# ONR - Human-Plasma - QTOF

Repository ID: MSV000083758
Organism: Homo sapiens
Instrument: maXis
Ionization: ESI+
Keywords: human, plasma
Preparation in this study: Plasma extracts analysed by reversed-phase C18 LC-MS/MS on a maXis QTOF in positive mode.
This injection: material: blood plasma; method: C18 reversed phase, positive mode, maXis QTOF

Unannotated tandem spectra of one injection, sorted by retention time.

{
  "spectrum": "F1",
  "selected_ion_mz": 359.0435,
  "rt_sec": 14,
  "Mz": [126.975, 132.003, 134.017, 138.053, 146.019, 160.033, 175.045, 178.008, 189.061, 197.975, 199.990, 200.994, 203.077, 204.024, 226.006, 227.015, 228.022, 241.019, 243.033, 255.034, 257.049, 269.049, 270.051, 271.063, 283.025, 287.060, 301.038, 302.042, 315.054, 359.044],
  "ab": [83, 226, 46, 27, 160, 72, 48, 55, 66, 26, 320, 23, 28, 204, 65, 20, 23, 39, 69, 225, 179, 999, 118, 54, 56, 50, 396, 31, 95, 672]
}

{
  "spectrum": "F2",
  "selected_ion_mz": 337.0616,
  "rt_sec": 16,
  "Mz": [96.921, 103.984, 120.003, 124.038, 132.003, 134.018, 138.052, 146.019, 147.022, 160.033, 164.030, 174.013, 175.046, 176.047, 178.009, 182.042, 189.060, 190.008, 191.078, 203.041, 203.076, 204.024, 204.078, 205.028, 217.056, 221.051, 221.088, 233.050, 234.054, 235.066, 247.062, 261.046, 265.066, 279.056, 280.061, 337.061],
  "ab": [14, 41, 34, 17, 515, 32, 117, 339, 31, 82, 41, 25, 164, 23, 226, 61, 66, 30, 44, 35, 286, 622, 24, 26, 110, 101, 36, 166, 27, 88, 60, 95, 16, 679, 74, 999]
}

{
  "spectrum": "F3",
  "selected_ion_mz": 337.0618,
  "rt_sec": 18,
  "Mz": [132.004, 134.017, 138.052, 145.982, 146.019, 154.012, 160.034, 164.029, 169.036, 174.013, 175.045, 178.009, 179.017, 182.043, 189.061, 191.074, 203.040, 203.076, 204.025, 205.028, 213.048, 217.055, 221.050, 221.087, 231.056, 233.052, 235.065, 247.066, 261.046, 271.053, 279.056, 280.061, 289.061, 293.069, 317.059, 337.061],
  "ab": [430, 30, 165, 28, 430, 37, 89, 66, 26, 35, 203, 235, 41, 46, 47, 47, 49, 365, 701, 46, 38, 88, 111, 69, 105, 198, 85, 78, 156, 73, 746, 62, 86, 43, 92, 999]
}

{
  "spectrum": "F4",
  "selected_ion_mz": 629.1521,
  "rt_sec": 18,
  "Mz": [160.061, 204.025, 315.081, 337.062, 338.065, 339.065],
  "ab": [27, 31, 105, 999, 130, 26]
}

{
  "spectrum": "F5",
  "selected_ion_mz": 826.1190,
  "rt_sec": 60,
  "Mz": [146.059, 188.071, 189.072, 205.097, 249.061, 622.029, 623.032, 624.032],
  "ab": [23, 310, 69, 126, 36, 999, 135, 41]
}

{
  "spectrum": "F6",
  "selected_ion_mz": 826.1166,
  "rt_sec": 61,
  "Mz": [188.071, 189.074, 205.097, 249.063, 622.029, 623.030],
  "ab": [347, 38, 137, 27, 999, 136]
}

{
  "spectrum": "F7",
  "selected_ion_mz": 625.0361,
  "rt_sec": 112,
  "Mz": [393.971, 413.978, 455.988, 475.995, 477.990, 540.007, 558.017, 622.029, 623.032],
  "ab": [32, 21, 21, 28, 46, 118, 38, 999, 178]
}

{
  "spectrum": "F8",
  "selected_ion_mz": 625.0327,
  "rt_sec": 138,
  "Mz": [393.971, 475.993, 477.990, 540.007, 558.017, 622.029, 623.032],
  "ab": [26, 23, 43, 118, 34, 999, 188]
}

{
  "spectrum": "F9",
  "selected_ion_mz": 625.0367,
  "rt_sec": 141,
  "Mz": [393.970, 475.994, 477.991, 540.006, 558.018, 622.029, 623.032],
  "ab": [23, 24, 39, 109, 32, 999, 172]
}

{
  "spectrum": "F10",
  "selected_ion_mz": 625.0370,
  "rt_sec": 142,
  "Mz": [393.972, 475.995, 477.990, 540.006, 558.017, 622.029, 623.032],
  "ab": [26, 28, 46, 119, 36, 999, 176]
}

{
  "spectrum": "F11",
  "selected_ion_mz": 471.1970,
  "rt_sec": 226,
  "Mz": [156.076, 196.073, 353.086, 435.218, 436.221, 471.196],
  "ab": [47, 27, 44, 107, 34, 999]
}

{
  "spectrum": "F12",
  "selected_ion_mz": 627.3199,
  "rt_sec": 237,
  "Mz": [331.951, 477.999, 480.001, 542.017, 560.020, 569.319, 623.033, 624.033, 625.039, 627.321],
  "ab": [53, 41, 50, 81, 43, 40, 72, 999, 169, 647]
}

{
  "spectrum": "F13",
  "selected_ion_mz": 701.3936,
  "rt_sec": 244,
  "Mz": [644.009, 645.012, 699.285, 701.393],
  "ab": [114, 13, 13, 999]
}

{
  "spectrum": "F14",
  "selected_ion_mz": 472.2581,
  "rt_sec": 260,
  "Mz": [89.059, 133.084, 144.078, 177.111, 229.075, 469.250, 469.747, 470.241, 472.257],
  "ab": [25, 45, 21, 24, 24, 105, 48, 37, 999]
}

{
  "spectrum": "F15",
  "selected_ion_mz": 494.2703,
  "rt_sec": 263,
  "Mz": [133.084, 144.075, 177.110, 221.139, 332.221, 350.235, 491.155, 491.262, 491.756, 492.294, 494.270],
  "ab": [27, 17, 19, 24, 20, 17, 29, 43, 41, 68, 999]
}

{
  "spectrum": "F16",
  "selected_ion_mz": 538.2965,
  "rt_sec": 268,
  "Mz": [89.059, 133.088, 144.077, 166.089, 177.109, 221.137, 535.287, 536.292, 538.296],
  "ab": [46, 21, 13, 13, 23, 13, 29, 13, 999]
}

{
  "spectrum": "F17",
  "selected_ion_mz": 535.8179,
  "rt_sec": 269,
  "Mz": [89.061, 133.086, 177.110, 219.080, 221.141],
  "ab": [766, 999, 505, 551, 545]
}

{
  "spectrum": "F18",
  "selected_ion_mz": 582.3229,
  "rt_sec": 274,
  "Mz": [89.058, 133.085, 144.076, 558.012, 579.816, 582.322],
  "ab": [46, 52, 51, 55, 48, 999]
}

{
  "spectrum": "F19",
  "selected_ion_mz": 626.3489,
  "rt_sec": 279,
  "Mz": [456.990, 476.992, 477.998, 478.991, 540.003, 541.007, 542.011, 559.025, 622.027, 623.031, 624.032, 626.348],
  "ab": [22, 25, 33, 57, 31, 121, 40, 30, 47, 999, 250, 26]
}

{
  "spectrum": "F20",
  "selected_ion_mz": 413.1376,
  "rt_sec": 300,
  "Mz": [119.084, 142.938, 144.938, 145.102, 147.117, 155.086, 157.099, 159.114, 171.115, 197.133, 199.143, 213.164, 214.166, 253.196, 254.199, 411.197],
  "ab": [31, 999, 40, 46, 34, 41, 81, 55, 56, 175, 41, 165, 55, 236, 72, 31]
}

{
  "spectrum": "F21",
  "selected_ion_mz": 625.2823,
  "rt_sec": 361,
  "Mz": [393.970, 455.987, 475.995, 477.990, 540.006, 541.008, 558.015, 622.029, 623.031],
  "ab": [40, 28, 29, 62, 145, 28, 38, 999, 268]
}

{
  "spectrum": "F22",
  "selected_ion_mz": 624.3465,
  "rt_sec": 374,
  "Mz": [255.211, 393.970, 455.987, 475.995, 477.990, 540.006, 558.017, 622.029],
  "ab": [34, 23, 22, 27, 44, 123, 37, 999]
}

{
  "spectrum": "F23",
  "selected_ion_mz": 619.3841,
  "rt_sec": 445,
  "Mz": [125.992, 168.001, 186.962, 253.194, 269.939, 287.951, 289.944, 290.925, 291.939, 309.952, 311.950, 329.960, 331.954, 333.948, 351.960, 352.949, 353.955, 373.964, 393.971, 395.965, 411.986, 413.978, 415.972, 416.967, 439.320, 440.321, 455.987, 457.985, 475.994, 477.990, 478.974, 540.006, 541.010, 558.016, 559.017, 602.017],
  "ab": [48, 29, 33, 32, 63, 37, 97, 44, 53, 31, 32, 45, 116, 54, 63, 51, 53, 45, 241, 40, 45, 143, 147, 30, 71, 39, 202, 51, 225, 398, 29, 999, 78, 350, 30, 32]
}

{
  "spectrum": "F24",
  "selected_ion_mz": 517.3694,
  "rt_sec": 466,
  "Mz": [343.222, 479.142, 515.272, 517.373],
  "ab": [141, 36, 37, 999]
}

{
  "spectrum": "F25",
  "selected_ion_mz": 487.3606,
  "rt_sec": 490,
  "Mz": [82.946, 149.135, 191.147, 245.233, 263.047, 264.048, 282.230, 319.109, 320.113, 375.172, 376.176, 377.184, 393.183, 413.346, 431.237, 432.231, 485.315, 487.360],
  "ab": [28, 39, 33, 30, 339, 115, 28, 698, 120, 999, 219, 52, 30, 38, 102, 30, 41, 646]
}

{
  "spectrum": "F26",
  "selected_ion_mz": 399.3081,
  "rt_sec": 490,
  "Mz": [80.946, 311.294, 312.300, 343.229, 399.307],
  "ab": [29, 114, 33, 30, 999]
}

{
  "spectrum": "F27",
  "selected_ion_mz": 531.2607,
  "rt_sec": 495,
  "Mz": [137.056, 189.163, 212.155, 256.122, 375.175, 529.343, 531.261],
  "ab": [65, 50, 55, 51, 87, 70, 999]
}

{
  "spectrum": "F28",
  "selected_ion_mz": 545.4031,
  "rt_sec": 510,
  "Mz": [255.121, 485.256, 494.008, 543.344, 545.403],
  "ab": [24, 37, 35, 24, 999]
}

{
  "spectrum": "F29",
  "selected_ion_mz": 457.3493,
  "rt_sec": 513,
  "Mz": [97.101, 164.922, 343.222, 344.225, 345.237, 398.264, 418.387, 457.349],
  "ab": [51, 29, 207, 48, 72, 46, 28, 999]
}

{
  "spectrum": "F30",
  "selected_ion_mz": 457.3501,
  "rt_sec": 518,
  "Mz": [343.218, 455.458, 457.350],
  "ab": [34, 40, 999]
}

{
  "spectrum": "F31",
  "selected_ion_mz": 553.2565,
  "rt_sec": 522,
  "Mz": [123.038, 419.184, 550.628, 551.344, 551.632, 553.257],
  "ab": [26, 42, 999, 25, 438, 831]
}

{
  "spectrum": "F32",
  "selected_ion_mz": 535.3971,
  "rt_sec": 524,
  "Mz": [139.111, 209.084, 339.213, 339.250, 340.253, 341.252, 533.383, 535.393],
  "ab": [58, 52, 78, 999, 224, 57, 58, 314]
}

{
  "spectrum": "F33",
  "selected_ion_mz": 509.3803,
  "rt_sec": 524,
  "Mz": [245.227, 339.253, 340.259, 507.364, 509.379],
  "ab": [75, 496, 121, 90, 999]
}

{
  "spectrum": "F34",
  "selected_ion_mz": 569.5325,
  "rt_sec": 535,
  "Mz": [77.006, 95.015, 95.087, 99.063, 101.039, 113.078, 117.036, 117.073, 123.041, 127.094, 129.074, 131.090, 179.070, 209.077, 211.093, 239.236, 282.283, 299.243, 300.239, 310.309, 311.154, 313.293, 314.293, 317.190, 317.251, 318.253, 331.306, 332.304, 551.521, 552.525, 553.523, 554.508, 566.372, 566.627, 567.388, 569.532],
  "ab": [12, 8, 12, 24, 10, 26, 25, 23, 16, 9, 16, 23, 10, 11, 11, 19, 10, 14, 8, 8, 8, 32, 9, 9, 74, 23, 43, 11, 159, 59, 20, 10, 11, 12, 25, 999]
}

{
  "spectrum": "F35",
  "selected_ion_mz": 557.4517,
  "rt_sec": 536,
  "Mz": [121.062, 123.041, 123.081, 123.117, 181.082, 197.076, 209.077, 211.095, 235.135, 237.108, 267.118, 269.140, 295.151, 301.212, 302.215, 303.216, 311.146, 311.293, 337.238, 513.356, 514.363, 543.392, 555.304, 555.343, 555.388],
  "ab": [27, 38, 24, 25, 33, 25, 22, 21, 21, 34, 34, 25, 21, 999, 210, 31, 22, 24, 32, 87, 31, 25, 27, 41, 21]
}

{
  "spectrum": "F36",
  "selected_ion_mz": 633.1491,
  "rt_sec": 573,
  "Mz": [113.059, 123.042, 138.062, 181.081, 223.062, 224.068, 225.063, 237.105, 265.105, 266.999, 282.050, 283.053, 285.006, 286.010, 287.010, 299.073, 300.070, 301.058, 329.159, 343.016, 355.066, 356.066, 357.066, 358.070, 359.066, 360.032, 373.095, 403.321, 431.092, 631.462, 633.151],
  "ab": [10, 14, 13, 10, 40, 10, 33, 10, 10, 14, 16, 15, 29, 20, 20, 27, 30, 36, 10, 14, 54, 32, 116, 50, 10, 12, 14, 10, 15, 12, 999]
}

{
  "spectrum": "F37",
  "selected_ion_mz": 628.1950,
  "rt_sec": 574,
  "Mz": [73.048, 149.045, 167.055, 207.033, 223.063, 224.062, 225.043, 226.047, 227.033, 266.999, 267.997, 268.999, 281.052, 282.052, 285.010, 286.009, 287.008, 297.085, 299.062, 300.059, 301.059, 341.021, 342.013, 343.024, 355.071, 356.069, 357.070, 358.064, 359.027, 360.027, 371.101, 372.103, 373.086, 429.092, 431.086, 625.041],
  "ab": [38, 113, 54, 66, 452, 70, 208, 56, 47, 95, 33, 37, 133, 73, 259, 108, 50, 92, 269, 85, 67, 105, 49, 33, 999, 400, 202, 44, 179, 59, 232, 62, 48, 78, 44, 54]
}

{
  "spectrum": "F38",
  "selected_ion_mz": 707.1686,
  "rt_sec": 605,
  "Mz": [149.043, 169.054, 211.095, 223.062, 224.067, 225.044, 225.068, 226.041, 267.003, 268.998, 281.051, 285.007, 286.007, 287.008, 297.087, 298.081, 299.066, 300.060, 301.060, 302.062, 342.021, 343.016, 355.070, 356.071, 357.067, 358.067, 359.026, 360.029, 361.026, 363.028, 371.102, 372.102, 373.098, 430.096, 431.087, 707.168],
  "ab": [12, 12, 10, 41, 13, 10, 10, 14, 19, 15, 21, 21, 21, 15, 20, 16, 45, 39, 25, 20, 21, 22, 66, 65, 113, 37, 24, 14, 48, 10, 12, 18, 19, 12, 16, 999]
}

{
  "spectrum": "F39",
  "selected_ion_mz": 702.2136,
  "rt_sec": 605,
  "Mz": [73.046, 123.042, 149.043, 167.056, 207.031, 223.063, 224.062, 225.046, 239.093, 266.999, 268.980, 281.051, 282.051, 283.046, 285.012, 286.011, 297.082, 299.061, 300.068, 301.059, 341.017, 342.018, 355.069, 356.070, 357.068, 358.069, 359.028, 360.031, 361.026, 371.102, 372.102, 373.091, 429.087, 430.087, 431.087, 445.116],
  "ab": [107, 50, 120, 113, 43, 630, 77, 147, 54, 69, 68, 193, 79, 69, 251, 67, 175, 435, 46, 65, 248, 71, 999, 371, 263, 62, 633, 121, 96, 252, 96, 48, 279, 94, 124, 99]
}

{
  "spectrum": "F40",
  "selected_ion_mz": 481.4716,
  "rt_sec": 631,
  "Mz": [111.079, 123.040, 181.080, 198.185, 203.108, 209.077, 221.117, 225.232, 226.218, 227.221, 237.109, 243.245, 249.109, 254.249, 255.257, 281.297, 282.279, 283.281, 284.286, 299.304, 300.305, 310.312, 479.251, 481.474],
  "ab": [56, 49, 72, 55, 42, 50, 40, 121, 999, 173, 79, 192, 44, 62, 41, 188, 867, 193, 51, 127, 58, 104, 55, 42]
}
